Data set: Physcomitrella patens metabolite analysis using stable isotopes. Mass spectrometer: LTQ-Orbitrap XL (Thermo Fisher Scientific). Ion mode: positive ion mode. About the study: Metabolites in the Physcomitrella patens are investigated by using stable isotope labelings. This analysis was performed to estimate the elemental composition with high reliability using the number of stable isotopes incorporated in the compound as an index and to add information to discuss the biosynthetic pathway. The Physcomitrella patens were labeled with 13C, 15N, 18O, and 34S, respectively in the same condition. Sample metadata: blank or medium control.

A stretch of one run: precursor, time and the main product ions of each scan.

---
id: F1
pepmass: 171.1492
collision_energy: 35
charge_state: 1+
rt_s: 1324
x: [91.066, 99.024, 111.092, 125.140, 129.944, 143.170, 150.036, 153.025, 156.117]
ab: [5, 5, 15, 21, 99, 48, 32, 100, 6]

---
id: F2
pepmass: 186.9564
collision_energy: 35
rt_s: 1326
x: [97.068, 114.992, 125.017, 129.048, 142.953, 145.936, 163.976]
ab: [16, 31, 25, 10, 25, 100, 9]

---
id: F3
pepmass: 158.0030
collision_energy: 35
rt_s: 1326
x: [107.050, 117.016]
ab: [26, 100]

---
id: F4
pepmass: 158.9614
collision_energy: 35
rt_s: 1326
x: [97.020, 115.078, 117.061, 118.093, 129.021]
ab: [100, 16, 14, 9, 8]

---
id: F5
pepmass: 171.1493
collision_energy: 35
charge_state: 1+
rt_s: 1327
x: [89.118, 153.151]
ab: [100, 7]

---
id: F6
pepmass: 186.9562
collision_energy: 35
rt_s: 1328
x: [115.000, 125.045, 129.064, 143.094, 145.958, 163.961]
ab: [28, 24, 8, 20, 100, 9]

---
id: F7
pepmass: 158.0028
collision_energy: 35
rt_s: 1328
x: [107.039, 117.055]
ab: [27, 100]

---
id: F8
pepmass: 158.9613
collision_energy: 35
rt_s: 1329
x: [97.018, 115.020, 117.026, 118.008, 129.051]
ab: [100, 19, 11, 8, 8]

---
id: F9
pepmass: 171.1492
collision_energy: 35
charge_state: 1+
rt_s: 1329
x: [79.056, 101.113, 109.099, 129.122, 130.046, 135.032, 143.144, 150.157, 151.120, 154.040]
ab: [7, 25, 19, 41, 100, 19, 78, 22, 7, 7]

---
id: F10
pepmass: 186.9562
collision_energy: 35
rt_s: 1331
x: [97.052, 114.992, 125.001, 129.004, 143.090, 146.013, 163.926]
ab: [16, 28, 25, 9, 22, 100, 8]

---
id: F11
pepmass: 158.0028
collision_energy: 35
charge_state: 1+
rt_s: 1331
x: [107.034, 117.028]
ab: [27, 100]

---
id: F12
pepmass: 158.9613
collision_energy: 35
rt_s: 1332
x: [97.049, 114.942, 117.013, 118.037, 129.026]
ab: [100, 19, 8, 10, 9]

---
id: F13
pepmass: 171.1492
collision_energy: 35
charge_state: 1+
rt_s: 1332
x: [77.109, 107.077, 111.063, 112.847, 125.143, 127.142, 129.148, 130.102, 153.113]
ab: [24, 9, 14, 10, 11, 5, 10, 81, 100]

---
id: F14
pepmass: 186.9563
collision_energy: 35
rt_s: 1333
x: [97.038, 115.017, 125.003, 128.992, 142.997, 145.964, 163.917, 169.101]
ab: [16, 29, 22, 8, 19, 100, 9, 6]

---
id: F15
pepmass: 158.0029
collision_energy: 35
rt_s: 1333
x: [107.048, 117.005]
ab: [28, 100]

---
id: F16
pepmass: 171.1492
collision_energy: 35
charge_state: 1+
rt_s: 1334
x: [71.082, 111.120, 125.118, 129.097, 130.039, 135.139, 143.141, 153.120]
ab: [5, 9, 8, 14, 59, 8, 36, 100]

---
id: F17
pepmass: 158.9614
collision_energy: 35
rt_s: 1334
x: [97.018, 114.995, 117.023, 118.021, 129.048]
ab: [100, 20, 11, 10, 8]

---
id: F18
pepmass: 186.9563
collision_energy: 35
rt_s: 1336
x: [97.027, 115.010, 124.973, 128.989, 142.180, 143.019, 145.974, 147.078, 163.879, 169.106]
ab: [16, 26, 25, 10, 4, 20, 100, 5, 9, 5]

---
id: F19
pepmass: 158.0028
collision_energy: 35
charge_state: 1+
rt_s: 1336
x: [107.031, 117.004]
ab: [25, 100]

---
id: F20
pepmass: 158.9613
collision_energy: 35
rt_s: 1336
x: [97.026, 115.093, 117.075, 118.030, 129.070]
ab: [100, 17, 11, 9, 6]

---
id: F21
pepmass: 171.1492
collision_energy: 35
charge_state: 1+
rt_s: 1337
x: [115.102, 124.933, 129.087, 130.139, 135.040, 150.127, 151.182, 153.165, 154.097]
ab: [4, 17, 21, 65, 23, 18, 6, 100, 6]

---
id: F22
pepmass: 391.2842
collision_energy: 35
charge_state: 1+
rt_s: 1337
x: [149.132, 167.094, 259.942, 279.143, 372.974]
ab: [100, 24, 5, 23, 4]

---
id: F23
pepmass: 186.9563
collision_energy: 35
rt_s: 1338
x: [97.061, 114.995, 124.974, 129.031, 142.976, 145.944, 146.977, 163.911, 169.124]
ab: [17, 28, 23, 9, 20, 100, 5, 9, 7]

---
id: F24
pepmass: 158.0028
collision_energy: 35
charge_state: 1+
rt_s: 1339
x: [107.027, 117.009]
ab: [28, 100]

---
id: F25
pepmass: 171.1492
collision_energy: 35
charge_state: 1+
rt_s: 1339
x: [70.981, 77.101, 83.079, 92.130, 101.096, 129.120, 130.109, 135.084, 141.052, 153.153]
ab: [5, 27, 7, 8, 12, 14, 43, 9, 6, 100]

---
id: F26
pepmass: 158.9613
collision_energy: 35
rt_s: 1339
x: [97.051, 114.908, 117.043, 118.093, 129.078]
ab: [100, 19, 11, 10, 8]

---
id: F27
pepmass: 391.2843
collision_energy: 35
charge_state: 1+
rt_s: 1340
x: [149.017, 167.120, 260.055, 278.920]
ab: [100, 24, 6, 28]

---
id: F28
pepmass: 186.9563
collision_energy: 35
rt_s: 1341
x: [97.026, 114.985, 125.010, 128.997, 142.180, 143.028, 145.980, 146.955, 163.898, 169.090]
ab: [19, 29, 23, 8, 5, 20, 100, 5, 10, 7]

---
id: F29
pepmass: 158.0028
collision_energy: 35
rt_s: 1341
x: [107.014, 117.013]
ab: [28, 100]

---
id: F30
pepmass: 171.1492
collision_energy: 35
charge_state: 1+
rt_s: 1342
x: [89.860, 93.107, 97.086, 101.131, 124.859, 128.904, 141.104, 143.074, 149.884, 153.092]
ab: [4, 23, 5, 10, 8, 22, 12, 53, 5, 100]

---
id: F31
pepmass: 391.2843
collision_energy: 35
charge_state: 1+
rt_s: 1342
x: [149.135, 167.010, 278.833]
ab: [100, 22, 28]

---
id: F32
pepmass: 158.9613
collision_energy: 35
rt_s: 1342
x: [96.991, 114.971, 117.003, 118.065, 128.990]
ab: [100, 20, 15, 9, 8]

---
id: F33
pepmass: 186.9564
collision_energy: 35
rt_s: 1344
x: [97.008, 115.075, 125.070, 129.002, 143.008, 145.987, 146.986, 163.970, 169.125]
ab: [15, 27, 22, 8, 17, 100, 5, 8, 7]

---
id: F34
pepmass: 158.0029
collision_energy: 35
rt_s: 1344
x: [107.083, 117.059]
ab: [26, 100]

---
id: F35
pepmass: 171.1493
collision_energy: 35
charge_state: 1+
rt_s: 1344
x: [89.947, 97.069, 107.018, 111.071, 125.127, 129.148, 130.128, 135.159, 143.124, 153.111]
ab: [4, 6, 7, 11, 8, 8, 48, 25, 31, 100]

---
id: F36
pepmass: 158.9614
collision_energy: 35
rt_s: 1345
x: [97.026, 115.012, 117.014, 118.084, 129.073]
ab: [100, 20, 10, 9, 7]

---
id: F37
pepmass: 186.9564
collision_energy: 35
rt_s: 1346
x: [97.129, 114.990, 124.953, 129.081, 143.068, 145.971, 146.997, 163.911, 169.209]
ab: [18, 30, 25, 8, 20, 100, 5, 8, 7]

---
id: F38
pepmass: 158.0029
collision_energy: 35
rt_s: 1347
x: [107.055, 117.051]
ab: [24, 100]

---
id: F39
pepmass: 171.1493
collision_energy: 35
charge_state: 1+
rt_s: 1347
x: [91.053, 113.147, 117.080, 130.141, 141.088, 143.086, 150.114, 153.082, 154.163]
ab: [5, 4, 6, 68, 11, 43, 14, 100, 8]

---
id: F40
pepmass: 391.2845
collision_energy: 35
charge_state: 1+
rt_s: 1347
x: [149.041, 167.112, 260.287, 279.001]
ab: [100, 26, 4, 31]

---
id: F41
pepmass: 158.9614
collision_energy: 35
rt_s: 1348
x: [97.049, 114.976, 117.064, 117.998, 129.083]
ab: [100, 21, 8, 10, 7]

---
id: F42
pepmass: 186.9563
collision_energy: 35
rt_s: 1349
x: [96.992, 114.999, 125.007, 128.929, 142.178, 143.007, 145.950, 163.938, 169.090]
ab: [17, 29, 22, 9, 5, 20, 100, 8, 8]

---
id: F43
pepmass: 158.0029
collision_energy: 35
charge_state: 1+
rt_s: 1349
x: [107.058, 117.021]
ab: [28, 100]

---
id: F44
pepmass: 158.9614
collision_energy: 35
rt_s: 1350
x: [97.076, 115.090, 117.047, 118.041, 129.019]
ab: [100, 19, 13, 8, 8]

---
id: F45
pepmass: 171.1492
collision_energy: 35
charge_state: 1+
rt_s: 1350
x: [89.112, 129.956, 153.135]
ab: [100, 5, 5]

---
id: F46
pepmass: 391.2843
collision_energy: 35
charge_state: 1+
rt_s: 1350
x: [149.068, 166.983, 260.211, 279.016]
ab: [100, 19, 16, 26]

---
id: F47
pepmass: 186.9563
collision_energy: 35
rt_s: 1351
x: [97.043, 115.014, 125.020, 129.095, 142.169, 143.047, 145.991, 147.054, 163.895, 169.079]
ab: [17, 28, 24, 9, 5, 22, 100, 5, 9, 7]

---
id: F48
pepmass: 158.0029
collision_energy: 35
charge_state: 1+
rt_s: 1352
x: [107.054, 117.015]
ab: [26, 100]

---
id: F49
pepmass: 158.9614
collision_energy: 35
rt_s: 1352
x: [97.011, 114.951, 117.015, 118.090, 128.943]
ab: [100, 20, 11, 8, 8]

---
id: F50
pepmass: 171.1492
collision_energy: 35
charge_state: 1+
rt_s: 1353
x: [73.107, 83.063, 113.095, 115.086, 129.130, 130.130, 143.049, 153.062, 161.830]
ab: [21, 6, 7, 5, 19, 55, 25, 100, 12]

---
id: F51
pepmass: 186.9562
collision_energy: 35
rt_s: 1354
x: [114.961, 125.066, 128.993, 143.006, 145.978, 163.863, 169.114]
ab: [26, 22, 8, 20, 100, 9, 7]

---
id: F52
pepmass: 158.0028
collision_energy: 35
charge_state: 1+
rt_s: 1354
x: [107.032, 117.081]
ab: [28, 100]

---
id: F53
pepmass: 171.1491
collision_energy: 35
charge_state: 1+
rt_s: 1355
x: [93.107, 100.998, 115.155, 129.113, 130.029, 143.122, 153.111, 154.017]
ab: [4, 9, 5, 9, 61, 24, 100, 9]

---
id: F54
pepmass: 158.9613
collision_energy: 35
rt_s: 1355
x: [97.060, 115.071, 117.053, 118.025, 129.003]
ab: [100, 18, 10, 9, 9]

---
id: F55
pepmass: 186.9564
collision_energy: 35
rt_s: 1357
x: [97.010, 115.020, 124.966, 129.095, 142.174, 143.021, 145.938, 147.097, 163.948, 169.071]
ab: [17, 30, 21, 8, 4, 19, 100, 5, 8, 8]

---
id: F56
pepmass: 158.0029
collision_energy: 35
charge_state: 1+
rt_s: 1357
x: [107.042, 117.036]
ab: [26, 100]

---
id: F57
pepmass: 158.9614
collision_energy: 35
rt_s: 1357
x: [97.037, 115.005, 117.048, 118.095, 129.106]
ab: [100, 20, 9, 10, 9]

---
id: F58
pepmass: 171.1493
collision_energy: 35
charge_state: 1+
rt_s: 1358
x: [127.159, 129.144, 130.107, 135.086, 143.186, 146.925, 150.126, 153.141, 163.904]
ab: [4, 28, 76, 19, 39, 5, 6, 100, 5]

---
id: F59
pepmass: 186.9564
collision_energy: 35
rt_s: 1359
x: [97.010, 115.007, 124.963, 128.941, 143.006, 145.960, 146.992, 163.986, 169.136]
ab: [18, 28, 23, 8, 21, 100, 4, 9, 7]

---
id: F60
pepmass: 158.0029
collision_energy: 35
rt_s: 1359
x: [107.121, 117.066]
ab: [31, 100]

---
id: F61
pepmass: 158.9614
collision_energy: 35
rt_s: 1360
x: [97.062, 115.005, 117.067, 118.122, 129.041]
ab: [100, 18, 8, 8, 9]

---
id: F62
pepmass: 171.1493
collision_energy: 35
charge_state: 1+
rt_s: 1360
x: [101.094, 110.997, 124.980, 128.942, 130.143, 143.177, 150.044, 153.196, 154.200, 167.936]
ab: [8, 8, 7, 12, 73, 29, 14, 100, 6, 8]

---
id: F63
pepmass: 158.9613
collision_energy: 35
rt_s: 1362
x: [97.023, 107.046, 115.009, 117.020, 118.105, 129.060]
ab: [100, 4, 17, 12, 9, 7]

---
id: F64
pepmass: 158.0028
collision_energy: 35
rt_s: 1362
x: [107.042, 117.062]
ab: [25, 100]

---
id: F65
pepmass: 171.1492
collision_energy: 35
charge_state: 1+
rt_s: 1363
x: [100.965, 125.148, 127.168, 129.134, 130.028, 135.177, 141.050, 143.149, 150.108, 153.129]
ab: [15, 18, 5, 19, 48, 7, 7, 25, 10, 100]

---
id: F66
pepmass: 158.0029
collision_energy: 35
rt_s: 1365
x: [107.025, 117.012]
ab: [27, 100]

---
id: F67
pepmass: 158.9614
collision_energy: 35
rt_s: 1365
x: [97.021, 114.969, 117.030, 118.071, 129.061]
ab: [100, 18, 12, 10, 8]

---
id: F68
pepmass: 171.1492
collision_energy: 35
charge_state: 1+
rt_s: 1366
x: [89.125, 153.142]
ab: [100, 7]

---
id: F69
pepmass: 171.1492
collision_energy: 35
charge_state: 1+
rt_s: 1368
x: [108.956, 113.067, 124.994, 127.151, 130.034, 143.135, 147.990, 150.071, 153.177, 155.971]
ab: [5, 10, 10, 10, 65, 11, 8, 22, 100, 6]

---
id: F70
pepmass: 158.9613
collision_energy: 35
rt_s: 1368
x: [97.043, 115.020, 117.026, 118.111, 129.061]
ab: [100, 19, 10, 10, 8]

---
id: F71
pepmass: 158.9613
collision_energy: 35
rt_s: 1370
x: [97.026, 114.944, 117.097, 118.084, 129.077]
ab: [100, 17, 8, 12, 7]

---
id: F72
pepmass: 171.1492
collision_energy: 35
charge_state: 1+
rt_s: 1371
x: [108.915, 111.072, 113.076, 129.036, 130.033, 141.112, 143.008, 150.069, 153.129, 156.142]
ab: [7, 8, 6, 16, 100, 8, 29, 7, 97, 6]

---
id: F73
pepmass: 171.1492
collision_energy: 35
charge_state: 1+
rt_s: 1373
x: [101.058, 109.083, 129.150, 130.147, 143.161, 144.138, 150.074, 151.069, 153.090, 154.100]
ab: [8, 14, 23, 91, 38, 7, 13, 6, 100, 5]

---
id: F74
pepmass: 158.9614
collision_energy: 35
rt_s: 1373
x: [97.014, 115.004, 117.062, 118.064, 129.090]
ab: [100, 20, 10, 9, 8]

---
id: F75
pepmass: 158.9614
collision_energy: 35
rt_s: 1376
x: [97.037, 100.950, 115.099, 117.060, 117.987, 128.981]
ab: [100, 4, 18, 8, 9, 9]

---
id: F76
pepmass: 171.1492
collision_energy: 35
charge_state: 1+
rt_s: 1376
x: [72.100, 89.125, 130.098, 153.122]
ab: [14, 100, 6, 8]

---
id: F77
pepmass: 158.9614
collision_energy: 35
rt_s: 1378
x: [97.041, 115.000, 117.027, 118.109, 129.034]
ab: [100, 19, 13, 9, 6]

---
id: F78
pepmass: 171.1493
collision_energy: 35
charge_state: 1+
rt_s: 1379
x: [85.114, 113.090, 125.157, 127.156, 129.107, 130.143, 135.098, 150.119, 153.170]
ab: [6, 5, 11, 14, 13, 56, 13, 18, 100]

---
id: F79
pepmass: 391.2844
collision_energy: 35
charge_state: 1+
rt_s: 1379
x: [149.087, 167.049, 260.182, 278.815, 349.965, 373.107]
ab: [100, 25, 11, 30, 5, 5]

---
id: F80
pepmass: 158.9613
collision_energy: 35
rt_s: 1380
x: [97.053, 101.007, 114.944, 117.079, 118.045, 129.088]
ab: [100, 4, 21, 11, 11, 8]

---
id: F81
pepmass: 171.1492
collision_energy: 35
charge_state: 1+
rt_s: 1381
x: [89.117, 153.178]
ab: [100, 7]

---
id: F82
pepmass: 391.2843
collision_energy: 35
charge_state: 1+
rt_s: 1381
x: [149.028, 167.011, 260.203, 278.840]
ab: [100, 24, 7, 24]

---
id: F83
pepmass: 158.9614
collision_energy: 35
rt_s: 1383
x: [97.034, 115.091, 117.006, 118.046, 128.993]
ab: [100, 18, 11, 8, 8]

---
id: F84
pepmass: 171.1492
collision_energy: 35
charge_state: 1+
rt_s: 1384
x: [107.099, 127.070, 130.099, 135.162, 143.073, 143.952, 150.022, 153.126, 155.931, 162.056]
ab: [5, 8, 67, 12, 27, 5, 34, 100, 6, 6]

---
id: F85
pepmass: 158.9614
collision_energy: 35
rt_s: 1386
x: [97.017, 107.059, 115.044, 117.007, 118.095, 128.990]
ab: [100, 4, 21, 17, 8, 8]

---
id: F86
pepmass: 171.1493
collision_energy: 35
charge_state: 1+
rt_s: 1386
x: [109.150, 110.882, 112.972, 127.018, 129.173, 130.039, 135.164, 143.135, 150.117, 153.194]
ab: [11, 11, 19, 8, 13, 73, 22, 16, 50, 100]

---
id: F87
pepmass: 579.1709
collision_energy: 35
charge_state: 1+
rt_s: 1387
x: [271.100, 433.108]
ab: [100, 8]

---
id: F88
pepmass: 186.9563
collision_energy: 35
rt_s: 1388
x: [97.053, 114.969, 125.014, 129.031, 142.975, 145.927, 147.047, 163.905, 169.086]
ab: [16, 27, 22, 9, 19, 100, 5, 8, 7]

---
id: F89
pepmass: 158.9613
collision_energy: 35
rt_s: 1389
x: [97.027, 115.023, 116.998, 118.117, 129.078]
ab: [100, 20, 13, 9, 9]

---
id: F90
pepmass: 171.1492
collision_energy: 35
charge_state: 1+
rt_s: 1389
x: [89.118, 153.102]
ab: [100, 7]

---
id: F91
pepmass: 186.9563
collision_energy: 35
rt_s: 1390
x: [97.071, 115.017, 125.000, 128.969, 143.089, 145.962, 147.082, 163.909, 168.973]
ab: [18, 27, 22, 8, 19, 100, 5, 9, 5]

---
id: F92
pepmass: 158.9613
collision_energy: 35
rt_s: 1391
x: [97.020, 114.993, 117.018, 118.089, 129.042]
ab: [100, 20, 10, 8, 8]

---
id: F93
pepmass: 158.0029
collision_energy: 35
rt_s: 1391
x: [107.043, 117.012]
ab: [27, 100]

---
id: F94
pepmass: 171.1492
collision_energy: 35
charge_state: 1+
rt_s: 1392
x: [72.101, 89.124, 130.122]
ab: [16, 100, 5]

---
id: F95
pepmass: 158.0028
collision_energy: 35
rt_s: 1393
x: [107.058, 117.023]
ab: [28, 100]

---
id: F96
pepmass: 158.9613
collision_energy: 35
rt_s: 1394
x: [97.010, 115.027, 117.037, 118.058, 129.009]
ab: [100, 17, 12, 9, 8]

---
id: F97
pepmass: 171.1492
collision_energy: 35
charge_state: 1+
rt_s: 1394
x: [101.103, 109.083, 111.113, 125.119, 129.073, 129.987, 140.934, 143.188, 153.125, 162.069]
ab: [17, 13, 15, 19, 14, 71, 5, 28, 100, 9]

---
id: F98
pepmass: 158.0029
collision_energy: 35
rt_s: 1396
x: [107.045, 117.030]
ab: [27, 100]

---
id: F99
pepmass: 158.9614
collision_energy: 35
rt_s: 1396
x: [97.043, 114.941, 117.084, 118.098, 128.952]
ab: [100, 20, 11, 9, 9]

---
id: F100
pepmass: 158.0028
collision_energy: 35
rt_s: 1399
x: [107.070, 117.004]
ab: [27, 100]
